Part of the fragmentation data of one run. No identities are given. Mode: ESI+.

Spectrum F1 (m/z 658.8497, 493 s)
strong (>30%): 119.0529 147.0480 227.1276 133.0877 313.2720 189.1101 359.0285 207.1055 387.2376 163.0801 369.2289 145.0690 167.0574 125.0976 251.1320 483.3671 177.1143 171.1038

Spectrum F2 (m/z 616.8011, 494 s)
strong (>30%): 147.0479 119.0531 207.1043 133.0874 167.0565 89.0608 163.0798 239.0970
medium (5-30%): 225.0431 145.0677 359.0293 251.1322 177.1124 223.0642 299.0623 355.0695 149.0460 341.0182

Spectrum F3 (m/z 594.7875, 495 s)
strong (>30%): 119.0537 147.0481 167.0558 89.0604 207.1059 133.0858 163.0804 225.0435
medium (5-30%): 165.0587 355.0728 239.0965 223.0624 359.0313 189.0960 149.0430 169.0342 168.0549 467.0938

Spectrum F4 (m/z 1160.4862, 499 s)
strong (>30%): 1160.4852
medium (5-30%): 133.0867 207.1057 177.1118 163.0785 147.0486 251.1313 1157.5271 1156.5298 119.0534 89.0611 189.0935 1158.5258 134.0909 233.1208 601.3597
weak (<5%): 602.3635 221.1391

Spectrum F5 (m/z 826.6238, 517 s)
strong (>30%): 227.2005 133.0867
medium (5-30%): 119.0531 299.0598 177.1146 228.2042 744.8394 744.3335 167.0564 89.0637 163.0771 281.0525 824.5471 165.0592 207.1034 147.0495 355.0714 227.1253

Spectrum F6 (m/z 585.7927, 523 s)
strong (>30%): 119.0530 133.0872 147.0479 207.1049 89.0612 163.0793 167.0561
medium (5-30%): 145.0677 299.0613 251.1291 239.0947 148.0501 225.0437 177.1096 293.1764 103.0225 191.0746 134.0926

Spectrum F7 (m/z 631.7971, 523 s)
strong (>30%): 119.0534 147.0487 133.0874 167.0558 163.0787 89.0612 207.1056
medium (5-30%): 239.0939 149.0443 145.0690 299.0614 225.0430 177.1124 77.0083 120.0523 300.0636 148.0501 169.0347

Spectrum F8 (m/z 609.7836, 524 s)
strong (>30%): 119.0538 133.0868 167.0558 147.0486 207.1053 163.0789 89.0618 251.1307
medium (5-30%): 239.0947 299.0620 149.0463 177.1128 225.0446 145.0695 281.0508 223.0666 168.0588 189.0948

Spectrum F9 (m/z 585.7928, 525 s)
strong (>30%): 119.0534 147.0483 167.0557 89.0611 133.0876 163.0796 207.1050 177.1140
medium (5-30%): 169.0316 299.0644 251.1330 145.0698 189.0923 239.0958 225.0408 75.0266 149.0487 233.1172

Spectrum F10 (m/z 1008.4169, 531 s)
strong (>30%): 133.0871 119.0536 163.0787 147.0485 207.1051 251.1292 177.1125 381.2285
medium (5-30%): 89.0614 355.0702 167.0564 165.0570 189.0961 239.0948 221.1379 145.0691 148.0506 1003.9773

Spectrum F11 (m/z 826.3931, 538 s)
strong (>30%): 147.0486 133.0882 163.0802 207.1051 251.1293 89.0614 177.1145 189.0925 119.0525 299.0602 145.0690 233.1225 167.0547 355.0688 159.1085 175.0959 383.2064 416.0363

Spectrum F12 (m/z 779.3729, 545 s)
strong (>30%): 119.0535 133.0869 147.0483 207.1058 167.0553 163.0787 177.1123 89.0616 355.0700 299.0628 145.0691 239.0957 281.2481 251.1313
medium (5-30%): 189.0954 776.3168 195.0498 221.1397

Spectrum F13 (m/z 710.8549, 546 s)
strong (>30%): 133.0871 119.0534 147.0480 207.1055 163.0794 89.0609 167.0564 251.1316 239.0955 177.1127
medium (5-30%): 355.0696 299.0616 189.0954 225.0432 149.0454 145.0690 295.1558 159.1016

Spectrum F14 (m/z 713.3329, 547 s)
strong (>30%): 133.0869 119.0533 207.1051 147.0482 163.0794 239.0948 167.0560 89.0611 177.1122
medium (5-30%): 145.0690 251.1314 299.0607 189.0951 240.0976 355.0695 225.0437 149.0460 295.1560

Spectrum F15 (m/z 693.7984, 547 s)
strong (>30%): 693.7968
medium (5-30%): 119.0528 167.0560 147.0476 133.0862
weak (<5%): 207.1044 239.0948 163.0786 89.0611 149.0451 251.1308 177.1130 299.0622 225.0433 221.0835 145.0688 115.0769 355.0676

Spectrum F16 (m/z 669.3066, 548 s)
strong (>30%): 119.0530 133.0872 167.0557 89.0615 163.0790 147.0479 207.1051 667.5447
medium (5-30%): 239.0952 251.1329 177.1115 145.0682 225.0435 165.0587 299.0641 189.0950 355.0706 149.0468

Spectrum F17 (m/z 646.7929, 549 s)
strong (>30%): 119.0539 147.0476 207.1050 163.0799 167.0559 133.0876 89.0607 251.1309 177.1124
medium (5-30%): 239.0941 299.0617 149.0462 189.0954 145.0692 355.0721 164.0817 225.0448 208.1071

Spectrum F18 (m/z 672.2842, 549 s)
strong (>30%): 672.2834
medium (5-30%): 133.0865 167.0549 389.2313 147.0468 89.0608 119.0539 391.2517 163.0768 207.1068 669.5481 145.0699 401.2268 240.0945 87.0451 177.1145 299.0605

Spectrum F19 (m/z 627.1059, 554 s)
strong (>30%): 447.2914 389.2505 621.4182 505.3339 563.3752 313.1983 117.0912 467.3096
medium (5-30%): 175.1323 438.2863 380.2453 506.3361 622.4222 564.3781 409.2645 496.3269 448.2958 331.2080

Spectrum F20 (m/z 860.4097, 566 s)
strong (>30%): 133.0874 207.1059 119.0535 147.0483 89.0612 163.0798 251.1318 177.1132
medium (5-30%): 189.0949 239.0959 145.0692 355.0705 167.0564 159.1022 233.1210 115.0765 299.0622 295.1573

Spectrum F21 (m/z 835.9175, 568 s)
strong (>30%): 133.0874 147.0483 207.1052 119.0539 163.0795 89.0610 251.1319 177.1123
medium (5-30%): 189.0946 239.0955 167.0560 159.1029 355.0692 145.0692 225.0432 299.0622 359.0293 115.0762

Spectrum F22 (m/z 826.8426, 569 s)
strong (>30%): 826.8386 119.0528 796.8472 177.1135 89.0602
medium (5-30%): 163.0803 133.0878 796.3439 797.8563 797.3444 147.0486 167.0558 207.1067 159.1031 239.0955 191.0734 798.3554 77.0081

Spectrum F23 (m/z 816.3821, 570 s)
strong (>30%): 133.0866 119.0536 163.0787 207.1048 147.0479 177.1118 251.1308 89.0610 167.0556 239.0958 189.0945
medium (5-30%): 355.0700 225.0428 299.0616 115.0754 221.1398 191.0734 233.1213

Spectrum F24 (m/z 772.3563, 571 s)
strong (>30%): 133.0871 207.1052 119.0536 163.0792 147.0480 89.0613 251.1312 167.0564 239.0956
medium (5-30%): 177.1128 225.0442 189.0947 355.0695 145.0686 299.0612 149.0456 252.1337 240.0970

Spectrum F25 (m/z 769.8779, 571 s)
strong (>30%): 119.0532 147.0482 133.0873 163.0792 207.1053 89.0610 239.0952 251.1304 177.1125 167.0566
medium (5-30%): 299.0627 189.0948 225.0419 355.0706 359.0296 159.1021 165.0573 164.0795

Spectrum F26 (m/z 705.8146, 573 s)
strong (>30%): 119.0531 133.0864 147.0478 163.0796 207.1057 89.0608 167.0558 239.0940
medium (5-30%): 251.1306 177.1127 189.0948 299.0612 145.0687 355.0692 149.0445 221.0843 191.0735 208.1068

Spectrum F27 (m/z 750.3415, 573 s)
strong (>30%): 119.0534 133.0873 207.1051 89.0611 147.0483 163.0797 239.0949 167.0574 299.0642
medium (5-30%): 225.0417 251.1296 177.1123 115.0786 355.0735 195.0497 145.0673 309.2783 310.2895

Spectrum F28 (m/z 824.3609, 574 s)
strong (>30%): 119.0531 207.1052 133.0871 147.0485 163.0795 89.0610 251.1311
medium (5-30%): 239.0950 177.1126 167.0558 189.0945 225.0434 299.0629 145.0685 191.0734 149.0454 134.0909 159.1023

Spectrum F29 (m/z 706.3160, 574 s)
strong (>30%): 119.0521 147.0482 133.0870 207.1046 163.0796 89.0614 239.0961
medium (5-30%): 167.0577 251.1282 299.0663 177.1151 225.0435 309.2776 149.0451 240.0928 165.0576 221.0825 75.0265

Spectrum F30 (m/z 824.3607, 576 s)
strong (>30%): 119.0533 163.0790 207.1049 133.0866 147.0478 89.0613 251.1309 239.0950 167.0560 177.1135
medium (5-30%): 189.0957 225.0427 299.0616 297.2787 821.3192 208.1068 145.0688 165.0602

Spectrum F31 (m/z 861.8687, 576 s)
strong (>30%): 207.1047 163.0790 133.0871 119.0534 147.0481 251.1311 89.0614 177.1130 239.0943 167.0554
medium (5-30%): 189.0955 149.0459 225.0423 145.0686 299.0606 295.1553 159.1023 115.0765

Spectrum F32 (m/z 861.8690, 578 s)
strong (>30%): 133.0868 119.0534 207.1049 147.0478 163.0787 89.0610 251.1307
medium (5-30%): 177.1127 239.0950 167.0562 189.0946 299.0607 208.1062 225.0417 145.0681 165.0581 209.1029 355.0684

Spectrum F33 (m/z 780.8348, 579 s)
strong (>30%): 147.0474 119.0535 207.1056 133.0875 163.0792 239.0955 167.0558 89.0609 251.1313
medium (5-30%): 177.1122 189.0954 299.0626 225.0437 145.0705 255.2329 208.1071 115.0752 148.0515

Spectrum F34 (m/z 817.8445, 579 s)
strong (>30%): 119.0537 147.0485 207.1056 133.0864 163.0793 251.1309 167.0553 177.1124 89.0614
medium (5-30%): 239.0935 815.5954 189.0952 145.0689 208.1054 355.0724 299.0624 165.0585 191.0748

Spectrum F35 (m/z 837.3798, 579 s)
strong (>30%): 281.2478 119.0534 147.0482 133.0872 207.1055 163.0793 251.1311 177.1129 239.0953 89.0612 167.0553
medium (5-30%): 189.0959 145.0686 282.2519 355.0686 299.0632 249.1511 233.1231

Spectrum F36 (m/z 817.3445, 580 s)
strong (>30%): 163.0796 119.0536 207.1057 147.0484 133.0868 89.0611 251.1321 167.0575
medium (5-30%): 239.0957 177.1116 355.0713 145.0683 149.0456 225.0432 189.0954 299.0647 165.0602 240.0998

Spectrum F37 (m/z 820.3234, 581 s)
strong (>30%): 820.3226
medium (5-30%): 207.1049 133.0863 119.0538 147.0482 283.2629 163.0805 89.0611 251.1299 177.1119 239.0952 167.0551
weak (<5%): 225.0456 299.0620 145.0698 221.0849 208.1072 189.0930

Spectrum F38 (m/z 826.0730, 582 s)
strong (>30%): 283.2634 269.2476 133.0878 177.1123 255.2331 89.0608 167.0551 283.1748
medium (5-30%): 823.6276 119.0538 284.2655 221.1386 188.1023 821.8200 822.3170 822.8215 297.2775 299.0620

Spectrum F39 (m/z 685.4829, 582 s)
strong (>30%): 683.5439 447.2925 505.3349 389.2508 682.5646 563.3752 679.4595 621.4182 117.0914 438.2880 403.2457
medium (5-30%): 175.1341 467.3107 680.4619 448.2959 622.4223 233.1742 506.3356

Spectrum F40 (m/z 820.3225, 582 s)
strong (>30%): 820.3224
medium (5-30%): 133.0871 283.2637 119.0536 239.0949 163.0798 147.0487 207.1051 307.2646 167.0560 177.1121 89.0614 251.1324 269.2483
weak (<5%): 208.1075 189.0946 299.0644 225.0421

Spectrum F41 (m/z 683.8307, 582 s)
strong (>30%): 681.5649 505.3341 447.2936 679.4600 621.4177 563.3757 389.2533 117.0926 438.2863 175.1340 409.2675 313.1978
medium (5-30%): 233.1763 680.4614 403.2434 467.8101 186.1255 564.3806

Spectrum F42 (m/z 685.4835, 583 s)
strong (>30%): 683.5427
medium (5-30%): 447.2919 505.3345 563.3760 679.4600 389.2505 621.4183 409.2668 467.3075 438.2881 117.0923 175.1340 680.4634 313.1982 506.3380 448.2962 331.2109 233.1747

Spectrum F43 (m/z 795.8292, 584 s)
strong (>30%): 133.0872 147.0486 177.1132 207.1074 119.0538 163.0792 251.1308 89.0612
medium (5-30%): 239.0956 225.0437 165.0590 167.0565 221.1408 189.0953 149.0475 145.0685 283.1760 144.0769

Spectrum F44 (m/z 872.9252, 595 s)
strong (>30%): 133.0871 207.1054 147.0482 119.0534 163.0793 251.1312 89.0611 177.1127
medium (5-30%): 239.0950 189.0942 145.0691 299.0620 167.0567 159.1020 233.1204 115.0767 355.0696 225.0431

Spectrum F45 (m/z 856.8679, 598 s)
strong (>30%): 856.8682 855.3669
medium (5-30%): 133.0864 119.0530 89.0612
weak (<5%): 147.0473 207.1059

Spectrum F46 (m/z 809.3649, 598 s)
strong (>30%): 133.0877 119.0533 207.1046 147.0484 163.0790 239.0961 89.0611 251.1321 167.0548
medium (5-30%): 189.0926 299.0614 159.1008 177.1131 225.0425 233.1196 164.0796 281.2493 240.0938

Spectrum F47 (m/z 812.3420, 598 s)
strong (>30%): 812.3422
medium (5-30%): 119.0538 207.1052 133.0883 239.0960 167.0555 163.0809 147.0498 177.1118 145.0698 225.0421 159.1030 89.0606 299.0637 251.1307 149.0465
weak (<5%): 120.0550 103.0183

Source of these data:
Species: Homo sapiens
Mass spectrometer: maXis
Run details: treatment: immunosuppressant therapy after organ transplant; clinical group: transplant recipients, chronic illness; time: lab visit; method: reverse phase C18, ESI positive, maXis Impact HD; extract: methanol 100%; material: hand skin swab; side: Left
Dataset: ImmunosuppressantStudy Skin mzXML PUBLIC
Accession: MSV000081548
